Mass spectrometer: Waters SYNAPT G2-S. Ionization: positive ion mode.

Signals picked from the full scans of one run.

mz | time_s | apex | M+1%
172.977 | 874 | 1.3e3 | -
262.857 | 874 | 1.2e3 | -
111.985 | 874 | 1.1e3 | -
453.785 | 874 | 8.2e2 | -
250.160 | 874 | 3.5e2 | -
258.864 | 874 | 3.4e2 | -
203.903 | 874 | 3.2e2 | -
277.887 | 874 | 3.0e2 | -
187.406 | 874 | 2.6e2 | -
308.863 | 874 | 2.4e2 | -
253.910 | 874 | 2.3e2 | -
172.995 | 874 | 2.3e2 | -
299.911 | 874 | 2.0e2 | -
303.883 | 875 | 2.3e3 | -
128.971 | 875 | 1.2e3 | -
156.966 | 875 | 3.4e2 | -
193.933 | 875 | 3.0e2 | -
347.818 | 875 | 2.8e2 | -
451.790 | 875 | 2.6e2 | -
215.888 | 875 | 2.4e2 | -
392.815 | 876 | 9.9e2 | -
228.179 | 876 | 3.5e2 | -
233.905 | 876 | 2.3e2 | -
251.916 | 876 | 2.2e2 | -
283.886 | 877 | 1.9e2 | -
143.881 | 877 | 1.8e2 | -
168.920 | 877 | 1.8e2 | -
229.885 | 878 | 2.2e2 | -
305.865 | 878 | 2.0e2 | -
173.871 | 878 | 1.6e2 | -
205.910 | 878 | 1.5e2 | -
390.820 | 879 | 2.3e2 | -
228.952 | 879 | 1.8e2 | -
130.952 | 880 | 2.9e2 | -
379.782 | 880 | 2.2e2 | -
123.966 | 880 | 2.2e2 | -
149.960 | 880 | 1.8e2 | -
115.979 | 880 | 1.5e2 | -
384.215 | 880 | 1.2e2 | -
163.940 | 881 | 2.5e2 | -
229.895 | 881 | 2.2e2 | -
492.002 | 881 | 2.1e2 | -
203.977 | 881 | 1.7e2 | -
207.972 | 883 | 1.7e2 | -
187.922 | 884 | 1.8e2 | -
315.845 | 885 | 2.0e2 | -
235.872 | 886 | 2.8e2 | -
304.883 | 886 | 2.2e2 | -
299.913 | 887 | 2.1e2 | -
245.078 | 887 | 1.5e2 | -
281.880 | 887 | 1.4e2 | -
277.858 | 887 | 1.2e2 | -
278.898 | 888 | 1.9e2 | -
243.895 | 888 | 1.4e2 | -
393.820 | 888 | 1.4e2 | -
320.871 | 888 | 1.4e2 | -
277.896 | 889 | 1.7e2 | -
173.930 | 889 | 1.4e2 | -
194.938 | 890 | 2.4e2 | -
220.903 | 892 | 2.0e2 | -
140.984 | 892 | 1.7e2 | -
219.948 | 892 | 1.4e2 | -
232.889 | 892 | 1.4e2 | -
288.921 | 892 | 1.4e2 | -
270.909 | 892 | 1.3e2 | -
225.889 | 893 | 1.5e2 | -
134.039 | 895 | 1.4e2 | -
353.863 | 895 | 1.3e2 | -
